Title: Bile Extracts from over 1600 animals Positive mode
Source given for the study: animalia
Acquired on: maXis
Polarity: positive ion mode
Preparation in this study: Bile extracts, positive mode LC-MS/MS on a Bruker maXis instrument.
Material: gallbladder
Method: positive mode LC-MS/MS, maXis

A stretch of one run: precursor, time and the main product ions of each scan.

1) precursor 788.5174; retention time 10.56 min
164.008 100
647.495 75
120.965 35
648.510 33
788.519 31
184.076 27
745.483 26
625.521 25
746.484 19
785.491 16
339.285 15
645.487 15
784.488 12
786.495 11

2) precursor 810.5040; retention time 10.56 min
810.504 100
674.604 56
184.073 29
808.491 25
675.613 19
167.980 15
185.989 15
506.260 13
528.247 11
463.220 9
674.529 7
349.212 7
671.500 6
529.242 6

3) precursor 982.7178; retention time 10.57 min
982.721 100
299.058 32
239.093 27
355.067 20
226.950 15
509.205 15
429.087 14
167.056 12
240.098 10
911.461 9
225.047 9
912.475 8
359.029 8
301.055 8

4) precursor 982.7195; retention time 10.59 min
982.713 100
299.062 23
225.044 19
239.095 16
429.082 14
509.202 12
167.052 10
359.017 10
226.951 9
911.488 9
430.091 7
300.058 7
355.074 7
356.075 6

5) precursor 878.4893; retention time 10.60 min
810.493 100
811.502 61
674.605 34
812.522 26
808.481 26
226.948 21
158.959 19
528.242 18
185.989 15
695.503 13
506.255 12
810.603 11
809.511 10
675.624 9

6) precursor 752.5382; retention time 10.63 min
709.381 100
616.559 67
711.381 62
710.378 55
617.569 34
712.378 23
184.073 19
616.458 6
617.488 6
750.398 5
713.400 5
693.341 5
618.554 4
712.185 4

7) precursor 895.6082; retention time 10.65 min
895.606 100
749.580 43
750.587 35
221.037 10
645.490 9
751.587 9
749.466 8
749.361 8
828.564 8
829.521 7
767.468 7
226.956 7
749.431 7
488.236 6

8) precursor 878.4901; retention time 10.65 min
810.498 100
811.501 61
808.496 33
226.954 18
812.494 15
185.990 13
506.255 11
810.376 11
463.223 10
695.483 10
809.464 9
158.968 8
167.976 8
811.389 8

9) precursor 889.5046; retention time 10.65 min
226.951 100
505.235 85
158.967 24
889.510 22
264.059 21
506.243 20
487.225 16
616.574 15
617.560 11
227.957 10
407.265 9
668.559 8
294.939 7
385.193 7

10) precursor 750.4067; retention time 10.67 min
709.378 100
711.371 45
710.375 38
616.560 31
712.379 13
617.548 10
709.224 8
713.374 4
184.071 4
750.408 4
693.370 3
385.270 3
413.272 3
569.437 3

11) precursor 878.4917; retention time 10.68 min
810.493 100
811.498 52
810.422 25
158.953 18
226.950 17
811.425 15
185.991 14
808.496 14
809.500 14
812.520 14
810.375 13
146.979 13
808.458 11
200.953 10

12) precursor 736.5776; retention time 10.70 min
668.591 100
669.601 31
599.510 30
313.272 22
669.534 15
226.955 11
239.237 9
670.603 9
158.957 8
330.274 7
673.508 6
600.502 6
668.453 6
109.105 5
